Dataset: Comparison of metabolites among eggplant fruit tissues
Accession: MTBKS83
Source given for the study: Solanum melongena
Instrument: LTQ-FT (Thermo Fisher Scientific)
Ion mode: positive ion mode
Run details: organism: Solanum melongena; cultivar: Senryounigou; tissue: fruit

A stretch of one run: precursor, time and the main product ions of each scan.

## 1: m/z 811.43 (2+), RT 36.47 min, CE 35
#mz | relative abundance
666.16 | 170
680.12 | 595
681.12 | 103
722.38 | 110
723.11 | 87
727.73 | 57
736.69 | 999
737.66 | 163
788.16 | 174
994.52 | 51
1065.55 | 80
1164.58 | 215
1165.70 | 118
1221.60 | 83

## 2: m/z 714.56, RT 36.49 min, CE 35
#mz | relative abundance
534.41 | 172
552.14 | 26
573.54 | 110
574.55 | 34
696.37 | 999

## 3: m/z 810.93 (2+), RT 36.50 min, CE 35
#mz | relative abundance
666.08 | 297
680.12 | 980
681.09 | 215
722.60 | 248
723.55 | 93
736.36 | 999
737.08 | 839
788.15 | 217
793.54 | 140
1065.52 | 149
1164.56 | 331
1165.61 | 164
1221.58 | 107
1222.57 | 87

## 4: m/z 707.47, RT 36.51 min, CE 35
#mz | relative abundance
317.37 | 53
595.49 | 999
596.52 | 203

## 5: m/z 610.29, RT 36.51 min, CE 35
#mz | relative abundance
195.19 | 157
236.23 | 85
365.29 | 126
366.33 | 53
368.29 | 96
396.42 | 83
397.31 | 999
398.31 | 289
436.35 | 139
448.29 | 973
449.29 | 233
450.33 | 45
577.33 | 233
578.29 | 58

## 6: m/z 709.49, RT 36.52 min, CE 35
#mz | relative abundance
315.39 | 24
317.42 | 38
539.56 | 28
578.64 | 24
595.53 | 724
596.66 | 722
597.51 | 999
598.61 | 273

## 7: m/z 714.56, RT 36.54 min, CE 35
#mz | relative abundance
516.53 | 29
534.36 | 169
552.07 | 29
573.48 | 134
574.48 | 37
696.39 | 999
697.36 | 31

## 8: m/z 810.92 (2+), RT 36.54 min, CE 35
#mz | relative abundance
665.88 | 95
666.64 | 118
679.84 | 377
680.56 | 315
722.67 | 208
736.62 | 999
737.60 | 150
787.88 | 90
788.58 | 101
793.14 | 97
1065.58 | 88
1164.60 | 193
1165.56 | 106
1221.59 | 105

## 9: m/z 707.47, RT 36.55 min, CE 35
#mz | relative abundance
317.39 | 31
539.58 | 25
577.54 | 38
595.49 | 999
596.62 | 223
613.67 | 23

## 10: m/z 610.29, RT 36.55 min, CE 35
#mz | relative abundance
195.09 | 161
236.21 | 73
365.32 | 122
366.31 | 53
368.24 | 104
396.73 | 95
397.35 | 867
398.38 | 198
436.17 | 129
448.28 | 999
449.31 | 215
450.26 | 39
577.30 | 217
578.36 | 53

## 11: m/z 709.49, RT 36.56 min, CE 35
#mz | relative abundance
317.32 | 50
595.52 | 819
596.51 | 683
597.52 | 999
598.57 | 214

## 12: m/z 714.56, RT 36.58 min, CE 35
#mz | relative abundance
516.52 | 23
534.38 | 162
552.04 | 29
573.52 | 107
574.54 | 35
696.35 | 999

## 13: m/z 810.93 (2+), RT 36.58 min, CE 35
#mz | relative abundance
666.13 | 195
680.06 | 612
681.00 | 135
722.36 | 99
723.17 | 104
736.62 | 999
737.59 | 194
787.92 | 93
788.59 | 128
793.68 | 75
1065.55 | 78
1164.53 | 199
1165.61 | 126
1221.62 | 90

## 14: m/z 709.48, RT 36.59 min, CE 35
#mz | relative abundance
317.35 | 43
595.53 | 684
596.53 | 559
597.51 | 999
598.57 | 231

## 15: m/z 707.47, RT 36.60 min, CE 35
#mz | relative abundance
317.41 | 38
577.78 | 28
595.51 | 999
596.58 | 189

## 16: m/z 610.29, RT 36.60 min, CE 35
#mz | relative abundance
174.21 | 49
195.12 | 123
236.19 | 94
365.24 | 110
368.20 | 92
396.42 | 83
397.29 | 891
398.36 | 240
436.34 | 106
448.22 | 999
449.29 | 245
450.37 | 49
577.44 | 226
578.33 | 71

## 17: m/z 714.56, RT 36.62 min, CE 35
#mz | relative abundance
516.48 | 26
534.42 | 163
552.13 | 24
573.48 | 109
574.47 | 42
696.35 | 999

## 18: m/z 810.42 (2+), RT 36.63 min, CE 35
#mz | relative abundance
666.19 | 290
680.10 | 953
681.05 | 172
722.42 | 209
736.27 | 999
736.94 | 868
737.70 | 239
788.13 | 361
793.23 | 167
794.15 | 99
1065.54 | 169
1164.57 | 396
1165.50 | 163
1221.50 | 126

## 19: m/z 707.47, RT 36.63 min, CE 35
#mz | relative abundance
317.20 | 43
595.55 | 999
596.56 | 237

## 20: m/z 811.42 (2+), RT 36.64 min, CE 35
#mz | relative abundance
666.12 | 180
679.87 | 376
680.59 | 314
722.72 | 117
736.61 | 999
737.53 | 206
788.18 | 168
789.03 | 50
793.42 | 72
1065.57 | 81
1164.52 | 206
1165.61 | 83
1221.55 | 103
1222.58 | 51

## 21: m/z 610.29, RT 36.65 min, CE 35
#mz | relative abundance
195.16 | 182
236.19 | 85
365.31 | 126
366.33 | 51
368.28 | 117
397.28 | 999
398.33 | 216
399.41 | 47
436.21 | 113
448.30 | 977
449.26 | 242
450.33 | 40
577.37 | 246
578.37 | 84

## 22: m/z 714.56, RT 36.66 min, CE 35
#mz | relative abundance
516.44 | 24
534.39 | 160
573.47 | 114
574.56 | 46
696.35 | 999

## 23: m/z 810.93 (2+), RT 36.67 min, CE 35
#mz | relative abundance
666.11 | 173
680.11 | 613
681.09 | 101
722.63 | 189
736.62 | 999
737.48 | 232
787.83 | 85
788.63 | 131
793.27 | 69
1065.57 | 110
1164.62 | 207
1165.64 | 95
1221.65 | 95
1222.67 | 58

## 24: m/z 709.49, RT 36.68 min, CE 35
#mz | relative abundance
577.22 | 22
595.46 | 678
596.51 | 548
597.54 | 999
598.63 | 187

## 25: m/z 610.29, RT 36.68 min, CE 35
#mz | relative abundance
195.12 | 137
236.23 | 77
365.32 | 146
366.44 | 75
368.29 | 131
396.71 | 162
397.32 | 899
398.29 | 263
436.25 | 134
448.28 | 999
449.30 | 255
450.35 | 58
577.34 | 262
578.36 | 62

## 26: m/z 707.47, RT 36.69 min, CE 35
#mz | relative abundance
317.39 | 49
335.32 | 33
539.59 | 20
577.24 | 33
595.46 | 999
596.59 | 200

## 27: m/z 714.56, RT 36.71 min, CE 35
#mz | relative abundance
516.59 | 23
534.49 | 164
552.10 | 31
573.47 | 104
574.49 | 38
696.36 | 999

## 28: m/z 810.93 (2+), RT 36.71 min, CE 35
#mz | relative abundance
666.13 | 211
680.09 | 999
681.06 | 180
722.37 | 141
723.09 | 185
727.77 | 125
736.34 | 986
737.10 | 923
788.11 | 299
793.34 | 147
1065.56 | 155
1164.56 | 320
1165.61 | 209
1221.69 | 126

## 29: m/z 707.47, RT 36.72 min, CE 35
#mz | relative abundance
317.30 | 30
577.44 | 32
595.52 | 999
596.54 | 177

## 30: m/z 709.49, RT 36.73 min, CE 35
#mz | relative abundance
317.34 | 42
595.50 | 623
596.57 | 593
597.52 | 999
598.51 | 193
613.59 | 24

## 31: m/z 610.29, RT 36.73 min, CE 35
#mz | relative abundance
195.21 | 184
236.22 | 96
365.26 | 144
366.39 | 51
368.23 | 88
369.26 | 46
397.24 | 999
398.32 | 225
436.23 | 146
437.32 | 44
448.29 | 994
449.33 | 249
577.37 | 220
578.36 | 88

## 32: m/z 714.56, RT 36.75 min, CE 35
#mz | relative abundance
516.49 | 27
534.50 | 176
573.44 | 121
574.49 | 43
696.34 | 999

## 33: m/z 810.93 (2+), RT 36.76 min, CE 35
#mz | relative abundance
666.06 | 212
666.96 | 69
680.12 | 711
681.00 | 172
722.60 | 132
736.61 | 999
737.51 | 161
787.86 | 100
788.59 | 134
793.64 | 80
1065.52 | 102
1164.54 | 210
1165.66 | 156
1221.61 | 109

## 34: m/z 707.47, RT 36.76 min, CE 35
#mz | relative abundance
317.48 | 32
335.19 | 26
595.53 | 999
596.63 | 177

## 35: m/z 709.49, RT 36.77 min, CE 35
#mz | relative abundance
317.41 | 52
595.55 | 685
596.62 | 716
597.54 | 999
598.62 | 192

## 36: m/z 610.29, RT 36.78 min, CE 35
#mz | relative abundance
195.10 | 172
236.22 | 97
365.25 | 140
366.39 | 41
368.26 | 82
395.35 | 42
396.49 | 72
397.33 | 944
398.38 | 239
436.27 | 137
448.28 | 999
449.27 | 226
577.30 | 226
578.30 | 71

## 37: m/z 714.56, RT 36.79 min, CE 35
#mz | relative abundance
534.42 | 155
552.19 | 21
573.48 | 135
574.59 | 50
696.38 | 999

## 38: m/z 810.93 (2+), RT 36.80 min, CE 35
#mz | relative abundance
666.01 | 221
680.07 | 999
680.90 | 166
722.70 | 238
727.72 | 97
736.39 | 954
737.08 | 967
788.20 | 304
793.66 | 172
1065.51 | 103
1164.63 | 259
1165.67 | 189
1166.65 | 112
1221.60 | 136

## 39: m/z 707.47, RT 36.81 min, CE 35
#mz | relative abundance
317.51 | 25
577.56 | 25
595.52 | 999
596.57 | 195

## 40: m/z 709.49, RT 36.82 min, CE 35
#mz | relative abundance
317.29 | 28
595.51 | 634
596.51 | 546
597.54 | 999
598.53 | 247

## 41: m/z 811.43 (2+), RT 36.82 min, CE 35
#mz | relative abundance
666.12 | 145
679.82 | 238
680.60 | 273
722.43 | 52
727.75 | 54
736.65 | 999
737.56 | 191
788.12 | 129
789.12 | 50
793.22 | 68
1065.51 | 80
1164.60 | 150
1165.51 | 98
1221.66 | 74

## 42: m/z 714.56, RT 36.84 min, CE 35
#mz | relative abundance
516.56 | 23
534.50 | 165
552.05 | 24
573.51 | 128
574.57 | 44
696.38 | 999

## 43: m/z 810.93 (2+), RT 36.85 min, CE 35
#mz | relative abundance
666.15 | 230
680.14 | 999
681.10 | 203
722.70 | 307
727.63 | 108
736.38 | 966
737.05 | 975
788.16 | 339
792.85 | 94
793.67 | 102
1065.51 | 124
1164.63 | 299
1165.57 | 247
1221.67 | 144

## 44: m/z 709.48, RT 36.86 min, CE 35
#mz | relative abundance
317.29 | 48
337.19 | 21
595.53 | 605
596.51 | 562
597.50 | 999
598.52 | 224
689.59 | 24

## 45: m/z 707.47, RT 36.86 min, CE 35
#mz | relative abundance
317.19 | 37
539.58 | 24
559.65 | 26
577.39 | 22
595.50 | 999
596.53 | 207

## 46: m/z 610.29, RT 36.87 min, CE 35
#mz | relative abundance
195.10 | 167
236.30 | 93
365.22 | 133
366.26 | 39
368.25 | 109
397.19 | 999
398.28 | 206
399.29 | 40
434.27 | 44
436.02 | 120
448.27 | 829
449.27 | 256
577.35 | 237
578.31 | 92

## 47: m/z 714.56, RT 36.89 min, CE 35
#mz | relative abundance
516.61 | 24
534.40 | 167
552.00 | 26
573.46 | 124
574.59 | 46
696.38 | 999

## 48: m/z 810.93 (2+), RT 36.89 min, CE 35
#mz | relative abundance
665.88 | 161
666.60 | 166
680.11 | 982
681.22 | 135
722.52 | 138
723.18 | 111
727.68 | 113
736.41 | 999
737.12 | 919
788.16 | 280
1065.55 | 164
1164.67 | 294
1165.53 | 200
1221.56 | 151

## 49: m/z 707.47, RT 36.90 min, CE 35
#mz | relative abundance
317.38 | 27
577.55 | 26
595.49 | 999
596.52 | 213

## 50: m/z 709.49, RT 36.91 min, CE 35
#mz | relative abundance
317.42 | 31
595.49 | 639
596.48 | 485
597.52 | 999
598.65 | 227

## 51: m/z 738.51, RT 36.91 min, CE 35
#mz | relative abundance
595.53 | 54
597.49 | 999
598.59 | 400

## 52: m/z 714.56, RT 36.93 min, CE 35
#mz | relative abundance
516.54 | 25
534.37 | 167
573.53 | 145
574.54 | 57
696.37 | 999

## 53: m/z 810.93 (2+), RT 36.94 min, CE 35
#mz | relative abundance
666.19 | 202
679.89 | 364
680.57 | 364
722.69 | 174
727.80 | 80
736.63 | 999
737.54 | 168
788.10 | 145
793.10 | 67
1065.61 | 113
1164.63 | 195
1165.60 | 115
1166.55 | 64
1221.61 | 61

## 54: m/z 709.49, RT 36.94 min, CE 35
#mz | relative abundance
317.32 | 44
595.56 | 729
596.73 | 727
597.56 | 999
598.60 | 261

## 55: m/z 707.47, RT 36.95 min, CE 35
#mz | relative abundance
317.33 | 21
539.47 | 22
577.62 | 27
595.51 | 999
596.56 | 234
613.62 | 21

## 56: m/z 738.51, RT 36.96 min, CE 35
#mz | relative abundance
595.50 | 65
596.93 | 126
597.56 | 999
598.58 | 498

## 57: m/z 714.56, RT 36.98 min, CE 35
#mz | relative abundance
516.51 | 32
534.36 | 154
573.46 | 154
574.53 | 63
696.41 | 999

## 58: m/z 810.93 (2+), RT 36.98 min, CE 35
#mz | relative abundance
666.10 | 134
679.80 | 315
680.51 | 394
722.65 | 164
727.70 | 58
736.61 | 999
737.46 | 158
738.13 | 57
788.26 | 198
793.30 | 106
1065.56 | 91
1164.62 | 214
1165.56 | 131
1221.52 | 88

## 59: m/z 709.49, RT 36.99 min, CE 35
#mz | relative abundance
317.29 | 26
318.29 | 23
337.53 | 29
595.57 | 775
596.55 | 561
597.52 | 999
598.55 | 230

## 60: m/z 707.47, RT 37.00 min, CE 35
#mz | relative abundance
317.35 | 39
577.41 | 24
595.46 | 999
596.47 | 236
689.60 | 23

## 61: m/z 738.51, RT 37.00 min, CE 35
#mz | relative abundance
595.45 | 49
597.48 | 999
598.56 | 358

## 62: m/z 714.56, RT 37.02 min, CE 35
#mz | relative abundance
516.47 | 27
534.44 | 148
552.14 | 26
573.49 | 163
574.48 | 52
696.37 | 999

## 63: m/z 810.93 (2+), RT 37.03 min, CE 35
#mz | relative abundance
666.20 | 132
679.83 | 309
680.56 | 246
722.56 | 146
736.64 | 999
737.61 | 172
788.10 | 138
793.25 | 65
994.51 | 44
1065.60 | 84
1164.58 | 181
1165.58 | 116
1221.55 | 69
1222.59 | 56

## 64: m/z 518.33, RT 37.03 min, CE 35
#mz | relative abundance
184.09 | 999
185.06 | 47
500.40 | 422
501.48 | 135

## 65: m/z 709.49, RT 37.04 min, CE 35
#mz | relative abundance
317.38 | 37
595.57 | 571
596.56 | 567
597.54 | 999
598.54 | 246

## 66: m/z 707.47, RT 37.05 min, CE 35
#mz | relative abundance
317.24 | 26
521.50 | 30
577.71 | 26
595.51 | 999
596.55 | 203

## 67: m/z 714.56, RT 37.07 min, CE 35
#mz | relative abundance
516.52 | 30
534.41 | 172
573.44 | 144
574.44 | 52
696.37 | 999

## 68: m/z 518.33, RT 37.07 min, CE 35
#mz | relative abundance
184.05 | 999
185.11 | 44
500.39 | 474
501.42 | 126

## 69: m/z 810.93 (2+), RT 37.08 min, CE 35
#mz | relative abundance
666.23 | 170
680.10 | 694
680.89 | 85
722.64 | 244
736.65 | 999
737.54 | 177
788.64 | 123
793.19 | 118
994.46 | 68
1065.68 | 80
1164.60 | 201
1165.62 | 146
1221.62 | 71
1222.50 | 79

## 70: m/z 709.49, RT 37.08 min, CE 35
#mz | relative abundance
317.44 | 31
521.48 | 21
579.65 | 28
595.51 | 556
596.54 | 539
597.53 | 999
598.59 | 238
691.54 | 24

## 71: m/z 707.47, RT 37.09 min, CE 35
#mz | relative abundance
317.34 | 39
577.55 | 24
595.51 | 999
596.58 | 176

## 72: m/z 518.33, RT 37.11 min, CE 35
#mz | relative abundance
184.14 | 999
185.16 | 28
500.33 | 446
501.41 | 108

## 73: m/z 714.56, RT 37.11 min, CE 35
#mz | relative abundance
516.53 | 28
534.47 | 138
552.37 | 23
573.54 | 164
574.56 | 64
696.35 | 999

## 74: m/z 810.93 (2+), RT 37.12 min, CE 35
#mz | relative abundance
666.16 | 127
679.87 | 374
680.60 | 359
722.36 | 63
723.03 | 112
736.55 | 999
737.56 | 232
787.89 | 121
788.68 | 110
793.69 | 79
1065.53 | 99
1164.67 | 203
1165.59 | 116
1221.62 | 96

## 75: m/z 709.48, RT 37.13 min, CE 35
#mz | relative abundance
317.37 | 52
595.51 | 714
596.48 | 513
597.47 | 999
598.54 | 241

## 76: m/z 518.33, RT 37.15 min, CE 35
#mz | relative abundance
184.07 | 999
185.21 | 42
500.40 | 473
501.52 | 95

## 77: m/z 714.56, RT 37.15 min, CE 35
#mz | relative abundance
516.52 | 20
534.40 | 141
552.21 | 24
573.46 | 180
574.56 | 66
696.40 | 999
697.40 | 22

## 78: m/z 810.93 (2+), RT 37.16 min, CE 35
#mz | relative abundance
665.84 | 76
666.53 | 89
680.07 | 605
681.09 | 151
722.65 | 146
736.64 | 999
737.45 | 146
738.08 | 74
788.15 | 140
793.68 | 63
1065.50 | 64
1164.57 | 166
1165.60 | 115
1221.64 | 78

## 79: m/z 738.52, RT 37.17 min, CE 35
#mz | relative abundance
595.40 | 36
597.47 | 999
598.57 | 409

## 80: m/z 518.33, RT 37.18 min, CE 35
#mz | relative abundance
184.15 | 999
185.17 | 45
500.37 | 492
501.50 | 127

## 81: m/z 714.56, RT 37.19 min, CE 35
#mz | relative abundance
516.56 | 34
534.37 | 154
573.45 | 174
574.50 | 68
696.39 | 999

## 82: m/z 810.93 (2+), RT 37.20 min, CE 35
#mz | relative abundance
665.87 | 128
666.64 | 190
680.09 | 985
681.20 | 210
722.64 | 284
736.41 | 999
737.09 | 997
788.08 | 230
793.35 | 147
1065.53 | 151
1164.61 | 362
1165.66 | 215
1221.56 | 143
1222.68 | 117

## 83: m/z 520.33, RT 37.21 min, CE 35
#mz | relative abundance
184.15 | 999
185.11 | 80
500.37 | 519
501.44 | 164
502.50 | 29

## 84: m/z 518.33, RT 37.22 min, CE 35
#mz | relative abundance
184.13 | 999
185.16 | 44
500.36 | 514
501.39 | 97

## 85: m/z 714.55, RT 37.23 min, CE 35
#mz | relative abundance
534.41 | 162
552.27 | 21
573.43 | 167
574.47 | 73
696.35 | 999

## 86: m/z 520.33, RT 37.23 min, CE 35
#mz | relative abundance
184.10 | 999
185.09 | 63
500.35 | 535
501.40 | 146
502.53 | 20

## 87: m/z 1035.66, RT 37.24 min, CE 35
#mz | relative abundance
500.40 | 461
501.43 | 105
518.28 | 999
519.33 | 191
532.43 | 48
642.20 | 25
701.24 | 46
702.66 | 25
976.22 | 24
1017.73 | 24

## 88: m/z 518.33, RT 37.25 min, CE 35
#mz | relative abundance
184.11 | 999
185.20 | 37
500.35 | 435
501.42 | 105

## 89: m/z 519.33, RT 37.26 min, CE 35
#mz | relative abundance
184.07 | 999
185.17 | 52
500.42 | 519
501.40 | 140

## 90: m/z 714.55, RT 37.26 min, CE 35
#mz | relative abundance
516.64 | 25
534.38 | 177
552.02 | 21
573.55 | 192
574.58 | 56
696.37 | 999

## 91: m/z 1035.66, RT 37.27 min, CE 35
#mz | relative abundance
500.37 | 416
501.42 | 86
518.37 | 999
519.44 | 192
701.34 | 100
702.25 | 24
976.37 | 26
